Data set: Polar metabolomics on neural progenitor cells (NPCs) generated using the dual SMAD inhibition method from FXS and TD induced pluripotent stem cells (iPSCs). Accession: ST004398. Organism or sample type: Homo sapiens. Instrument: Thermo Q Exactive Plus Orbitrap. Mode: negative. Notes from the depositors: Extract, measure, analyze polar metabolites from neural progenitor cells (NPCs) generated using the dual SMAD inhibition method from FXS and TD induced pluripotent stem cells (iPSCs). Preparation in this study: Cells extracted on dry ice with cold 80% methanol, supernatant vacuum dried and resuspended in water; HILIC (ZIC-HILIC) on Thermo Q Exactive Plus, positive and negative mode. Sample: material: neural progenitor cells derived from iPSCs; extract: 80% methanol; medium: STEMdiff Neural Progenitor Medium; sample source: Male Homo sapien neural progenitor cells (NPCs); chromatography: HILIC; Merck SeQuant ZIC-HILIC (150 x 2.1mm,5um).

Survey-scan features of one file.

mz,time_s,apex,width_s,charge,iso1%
168.077,371,2.9e5,9,-,-
152.082,371,2.8e5,7,-,-
197.083,371,2.8e5,24,-,-
246.100,371,2.8e5,7,-,-
282.111,371,2.6e5,7,-,-
215.068,371,2.6e5,6,-,-
137.071,371,2.5e5,29,-,-
187.098,371,2.4e5,29,-,-
221.068,371,2.4e5,3,-,-
127.014,371,2.4e5,7,-,-
139.061,371,2.3e5,36,-,-
96.044,371,2.3e5,83,-,-
264.100,371,2.3e5,3,-,-
268.096,371,2.2e5,4,-,-
231.100,371,2.2e5,3,-,-
181.072,371,2.2e5,6,-,-
167.045,371,2.1e5,4,-,-
192.077,371,2.1e5,34,-,-
102.055,371,2.1e5,84,-,-
149.071,371,2.1e5,11,-,-
195.052,371,2.1e5,4,-,-
188.046,371,2.1e5,6,-,-
204.052,371,2.1e5,6,-,-
151.070,371,2.0e5,70,-,-
249.089,371,1.9e5,9,-,-
235.074,371,1.9e5,4,-,-
174.030,371,1.9e5,7,-,-
181.051,371,1.9e5,21,-,-
72.008,371,1.9e5,83,-,-
176.093,371,1.8e5,6,-,-
254.105,371,1.8e5,3,-,-
229.073,371,1.8e5,4,-,-
248.079,371,1.8e5,7,-,-
160.087,371,1.7e5,11,-,-
296.127,371,1.7e5,6,-,-
166.025,371,1.7e5,6,-,-
209.067,371,1.6e5,9,-,-
242.069,371,1.6e5,8,-,-
201.041,371,1.6e5,10,-,-
253.121,371,1.5e5,5,-,-
227.093,371,1.4e5,4,-,-
263.105,371,1.3e5,7,-,-
251.069,371,1.3e5,4,-,-
250.085,371,1.3e5,9,-,-
233.068,371,1.3e5,4,-,-
233.104,371,1.3e5,4,-,-
280.132,371,1.2e5,4,-,-
252.089,371,1.2e5,9,-,-
234.063,371,1.2e5,4,-,-
192.041,371,1.2e5,6,-,-
247.095,371,1.2e5,4,-,-
244.120,371,1.3e5,9,-,-
151.025,373,1.6e5,17,-,-
127.075,373,1.4e5,11,-,-
192.033,376,1.7e5,24,-,-
162.959,377,3.4e5,37,-,-
298.914,377,1.9e5,46,-,-
212.074,377,1.9e5,76,-,-
117.020,378,4.4e5,9,-,-
372.971,380,3.3e5,16,-,-
131.060,380,1.7e5,44,-,-
110.071,380,1.4e5,20,-,-
209.068,380,1.2e5,7,-,-
294.994,381,3.8e5,13,-,-
84.019,381,2.2e5,13,-,-
171.102,381,1.6e5,27,-,-
124.059,381,1.5e5,66,-,-
119.048,381,1.4e5,26,-,-
204.913,381,1.3e5,23,-,-
220.936,381,1.2e5,44,-,-
100.984,383,4.4e5,91,-,-
73.016,383,1.6e5,71,-,-
173.056,383,1.5e5,11,-,-
101.034,383,1.3e5,79,-,-
140.965,383,1.3e5,11,-,-
228.932,384,1.6e5,30,-,-
164.071,384,1.4e5,19,-,-
192.022,384,1.4e5,14,-,-
85.003,384,1.3e5,11,-,-
192.041,384,1.3e5,6,-,-
93.027,384,1.2e5,11,-,-
152.995,386,7.3e5,14,-,-
124.047,386,2.1e5,76,-,-
186.067,386,1.8e5,19,-,-
100.998,386,1.7e5,7,-,-
206.046,386,1.7e5,19,-,-
255.133,386,1.5e5,10,-,-
115.002,386,1.4e5,23,-,-
360.088,387,2.4e5,20,-,-
194.939,387,1.6e5,21,-,-
78.958,387,1.5e5,21,-,-
106.036,388,1.8e5,7,-,-
188.939,388,1.5e5,10,-,-
122.032,390,1.3e5,10,-,-
282.085,391,3.7e5,14,1,9
332.012,391,1.5e5,14,-,-
350.073,391,1.3e5,14,-,-
103.998,393,1.6e5,73,-,-
154.086,393,1.2e5,24,-,-
376.119,393,1.5e5,17,-,-
73.028,394,2.1e5,110,-,-
80.010,394,1.3e5,21,-,-
96.019,394,1.2e5,9,-,-
317.099,396,2.2e5,16,1,12
85.039,396,1.4e5,28,-,-
251.101,397,4.3e5,9,-,-
96.976,397,4.0e5,98,-,-
172.046,397,2.4e5,14,-,-
154.048,397,1.5e5,7,-,-
260.013,397,1.3e5,10,-,-
106.036,398,2.4e5,10,-,-
288.022,398,2.2e5,10,-,-
122.024,398,2.2e5,104,-,-
108.044,398,2.1e5,90,-,-
134.972,398,1.7e5,27,-,-
188.082,398,1.7e5,18,-,-
132.029,398,1.7e5,10,-,-
174.954,398,1.7e5,60,-,-
190.081,398,1.7e5,14,-,-
256.084,398,1.4e5,31,-,-
241.121,398,1.4e5,10,-,-
125.054,398,1.3e5,13,-,-
239.140,398,1.3e5,97,-,-
117.020,400,8.4e5,23,-,-
164.057,400,2.6e5,11,-,-
149.082,400,2.5e5,30,-,-
160.070,400,2.4e5,30,-,-
192.088,400,1.6e5,20,-,-
156.041,400,1.6e5,26,-,-
199.098,400,1.6e5,48,-,-
207.052,400,1.5e5,11,-,-
179.093,400,1.5e5,10,-,-
165.066,400,1.4e5,41,-,-
200.057,401,6.4e5,21,-,-
193.072,401,5.2e5,17,-,-
84.019,401,3.6e5,14,-,-
217.073,401,3.4e5,16,-,-
207.088,401,3.3e5,28,-,-
164.065,401,3.2e5,16,-,-
212.057,401,3.1e5,14,-,-
79.029,401,3.0e5,24,-,-
257.116,401,2.8e5,11,-,-
126.030,401,2.8e5,27,-,-
206.068,401,2.6e5,17,-,-
167.057,401,2.6e5,63,-,-
220.084,401,2.6e5,6,-,-
137.054,401,2.6e5,13,-,-
197.057,401,2.1e5,40,-,-
317.112,401,2.1e5,13,1,13
195.052,401,1.9e5,7,-,-
204.052,401,1.9e5,16,-,-
129.029,401,1.9e5,21,-,-
102.018,401,1.8e5,17,-,-
294.111,401,1.7e5,28,-,-
93.027,401,1.7e5,20,-,-
186.067,401,1.7e5,11,-,-
278.116,401,1.7e5,55,-,-
209.067,401,1.7e5,18,-,-
215.104,401,1.6e5,8,-,-
181.051,401,1.6e5,8,-,-
199.081,401,1.6e5,10,-,-
238.085,401,1.6e5,16,-,-
85.003,401,1.5e5,13,-,-
142.061,401,1.5e5,11,-,-
192.041,401,1.5e5,18,-,-
254.080,401,1.3e5,4,-,-
110.071,401,1.3e5,14,-,-
298.106,401,1.2e5,7,-,-
219.052,401,1.2e5,6,-,-
265.148,401,3.9e5,81,-,-
151.061,403,4.4e5,37,-,-
142.998,403,4.0e5,20,-,-
254.015,403,3.0e5,41,-,-
91.039,403,2.1e5,113,-,-
391.155,404,2.4e5,13,-,-
140.985,404,2.2e5,53,-,-
279.164,404,1.9e5,77,1,13
218.022,404,1.9e5,16,-,-
182.963,404,1.7e5,73,-,-
142.050,404,1.4e5,67,-,-
367.118,404,1.3e5,28,-,-
297.153,404,1.3e5,81,-,-
208.934,404,1.3e5,9,-,-
405.105,404,4.0e5,11,1,19
399.097,404,1.9e5,11,1,23
440.148,404,1.5e5,13,1,19
421.079,404,1.3e5,11,1,17
117.020,407,5.7e5,17,-,-
242.041,407,5.0e5,16,1,7
91.021,407,2.4e5,117,-,-
143.070,407,1.8e5,63,-,-
174.041,407,1.4e5,9,-,-
123.038,407,1.3e5,9,-,-
173.957,408,2.8e5,70,-,-
308.013,408,1.8e5,17,1,10
103.039,408,1.6e5,41,-,-
100.998,410,1.4e5,9,-,-
220.101,410,1.2e5,38,-,-
339.200,411,1.5e5,80,-,-
189.003,411,1.2e5,17,-,-
170.996,413,6.6e5,23,-,-
154.946,415,6.5e5,71,-,-
162.959,415,3.2e5,29,-,-
122.966,415,2.0e5,76,-,-
228.932,415,1.6e5,21,-,-
259.005,415,1.4e5,10,-,-
112.987,415,1.3e5,17,-,-
106.036,417,2.2e5,14,-,-
181.051,417,1.9e5,14,-,-
256.096,417,1.5e5,4,-,-
194.939,417,1.5e5,34,-,-
360.088,417,1.4e5,11,1,19
201.041,417,1.3e5,11,-,-
115.002,417,1.2e5,24,-,-
90.970,418,2.3e5,89,-,-
348.088,420,2.8e5,10,1,13
171.102,420,1.8e5,41,-,-
122.032,420,1.5e5,50,-,-
102.018,420,1.3e5,11,-,-
139.014,421,2.1e5,29,-,-
121.059,421,2.1e5,31,-,-
76.987,421,2.1e5,24,-,-
214.109,421,2.0e5,13,-,-
123.038,421,1.9e5,14,-,-
207.052,421,1.9e5,16,-,-
164.038,421,1.8e5,23,-,-
129.029,421,1.8e5,19,-,-
209.067,421,1.7e5,24,-,-
176.065,421,1.7e5,17,-,-
83.032,421,1.6e5,10,-,-
156.041,421,1.6e5,27,-,-
174.030,421,1.6e5,7,-,-
190.081,421,1.4e5,6,-,-
192.088,421,1.4e5,10,-,-
189.089,421,1.4e5,19,-,-
112.003,421,1.2e5,13,-,-
148.070,421,1.2e5,10,-,-
229.109,421,1.2e5,4,-,-
140.965,421,1.2e5,27,-,-
206.030,423,1.4e5,30,-,-
222.098,423,1.3e5,9,-,-
360.011,424,1.7e5,16,-,-
242.052,425,1.3e5,4,-,-
243.062,425,1.3e5,11,-,-
119.024,427,8.7e5,19,-,-
117.020,427,6.0e5,6,-,-
94.028,427,5.6e5,83,-,-
147.030,427,4.6e5,17,-,-
199.073,427,4.5e5,14,-,-
144.019,427,2.3e5,7,-,-
109.003,427,2.2e5,6,-,-
206.068,427,2.1e5,16,-,-
72.992,427,2.1e5,60,-,-
186.041,427,2.0e5,13,-,-
132.039,427,1.9e5,7,-,-
215.068,427,1.9e5,13,-,-
178.072,427,1.9e5,16,-,-
192.077,427,1.8e5,17,-,-
119.035,427,1.8e5,13,-,-
124.039,427,1.8e5,103,-,-
139.061,427,1.8e5,20,-,-
131.060,427,1.8e5,4,-,-
163.050,427,1.7e5,11,-,-
119.043,427,1.7e5,7,-,-
149.071,427,1.7e5,23,-,-
164.057,427,1.6e5,19,-,-
92.013,427,1.6e5,19,-,-
170.071,427,1.6e5,13,-,-
186.067,427,1.4e5,16,-,-
195.067,427,1.4e5,14,-,-
175.025,427,1.4e5,11,-,-
216.052,427,1.3e5,11,-,-
93.027,427,1.3e5,20,-,-
132.029,427,1.3e5,17,-,-
107.060,427,1.3e5,14,-,-
188.082,427,1.3e5,13,-,-
124.059,427,1.3e5,19,-,-
316.981,427,2.6e5,16,1,11
239.004,428,5.7e5,14,-,-
113.023,428,4.7e5,16,-,-
290.089,428,4.0e5,11,1,9
327.057,428,3.6e5,11,-,-
334.992,428,3.6e5,13,1,10
107.037,428,2.7e5,6,-,-
288.056,428,2.0e5,11,1,12
316.098,428,1.9e5,9,-,-
315.094,428,1.7e5,10,-,-
112.003,428,1.6e5,10,-,-
238.007,428,1.5e5,14,-,-
85.039,428,1.4e5,6,-,-
322.083,429,4.9e5,9,-,-
366.109,429,3.2e5,11,-,-
153.016,430,1.9e5,14,-,-
383.115,430,1.6e5,12,-,-
308.996,430,1.3e5,13,-,-
361.008,430,5.9e5,16,-,-
174.954,431,1.2e5,6,-,-
211.001,435,9.1e5,10,-,-
78.917,435,3.0e5,6,-,-
74.992,435,2.3e5,36,-,-
143.070,435,1.4e5,16,-,-
135.970,435,1.4e5,21,-,-
267.025,436,1.5e5,7,-,-
157.086,437,1.7e5,114,-,-
185.111,437,1.4e5,19,-,-
74.960,437,1.2e5,7,-,-
260.980,437,1.4e5,10,-,-
272.944,439,3.0e5,9,-,-
270.946,440,3.2e5,9,-,-
170.832,440,2.5e5,10,-,-
168.835,440,2.0e5,10,-,-
258.982,440,1.7e5,10,-,-
332.859,440,1.4e5,7,-,-
172.829,440,1.3e5,10,-,-
197.807,441,4.8e5,10,-,-
162.838,441,4.2e5,14,-,-
195.810,441,4.1e5,11,-,-
254.882,441,3.7e5,9,-,-
160.841,441,3.6e5,27,-,-
252.884,441,3.3e5,7,-,-
132.867,441,3.3e5,31,-,-
303.002,441,3.0e5,7,-,-
216.036,441,2.8e5,13,-,-
325.095,441,2.5e5,7,1,12
199.804,441,2.4e5,9,-,-
171.831,441,1.5e5,10,-,-
189.003,441,1.2e5,6,-,-
305.045,441,2.1e5,10,1,12
80.915,443,1.1e6,13,-,-
78.917,443,9.1e5,10,-,-
260.998,443,3.6e5,6,-,-
134.046,443,2.4e5,83,-,-
293.027,443,1.8e5,5,-,-
88.003,443,1.4e5,7,-,-
164.071,443,1.2e5,16,-,-
262.996,443,2.8e5,6,-,-
329.153,443,1.7e5,7,-,-
360.087,443,1.5e5,7,-,-
239.003,444,4.4e5,8,-,-
372.141,444,2.5e5,7,1,19
206.030,444,2.2e5,7,-,-
172.070,444,1.9e5,9,-,-
110.925,444,1.7e5,9,-,-
192.077,444,1.5e5,13,-,-
126.030,444,1.4e5,9,-,-
136.876,445,4.0e5,9,-,-
138.874,445,3.8e5,10,-,-
162.842,445,3.1e5,16,-,-
289.070,445,3.1e5,10,-,-
164.839,445,3.1e5,16,-,-
371.137,445,3.0e5,9,-,-
154.880,445,2.2e5,13,-,-
420.109,445,1.9e5,12,-,-
132.039,445,1.8e5,10,-,-
208.072,445,1.4e5,6,-,-
166.834,445,1.3e5,6,-,-
475.111,446,3.4e5,9,1,21
266.081,446,1.6e5,16,-,-
266.039,446,1.3e5,11,-,-
418.113,447,6.0e5,11,-,-
150.886,447,5.7e5,17,-,-
445.158,447,3.2e5,7,1,20
234.921,447,2.9e5,14,-,-
251.105,447,2.7e5,16,-,-
448.986,447,2.2e5,9,1,21
474.114,447,2.1e5,4,-,-
293.032,447,2.1e5,9,-,-
289.909,447,2.1e5,17,-,-
227.069,447,1.9e5,10,-,-
271.095,447,1.9e5,14,-,-
245.115,447,1.7e5,16,-,-
145.061,447,1.6e5,9,-,-
328.116,447,1.5e5,9,-,-
291.067,447,1.3e5,9,-,-
371.009,447,5.6e5,9,1,16
362.027,447,5.0e5,9,-,-
370.012,447,3.4e5,9,-,-
406.902,447,3.1e5,9,1,24
441.000,447,2.7e5,7,1,21
266.804,447,2.6e5,14,-,-
249.024,447,1.9e5,10,-,-
447.990,447,1.3e5,9,-,-
134.882,448,6.6e5,11,-,-
267.035,448,5.4e5,9,-,-
389.020,448,5.3e5,9,1,20
268.801,448,4.1e5,15,-,-
270.798,448,3.7e5,14,-,-
190.892,448,3.1e5,9,-,-
388.023,448,3.0e5,7,-,-
210.842,448,2.9e5,14,-,-
311.042,448,2.4e5,10,-,-
243.045,448,1.6e5,10,-,-
466.997,448,1.5e5,10,1,50
414.876,448,1.2e5,13,-,-
474.983,448,1.2e5,10,-,-
320.092,449,9.9e5,9,1,14
110.898,450,3.0e5,13,-,-
333.916,450,2.7e5,14,-,-
248.054,450,2.4e5,15,-,-
356.916,450,2.0e5,11,-,-
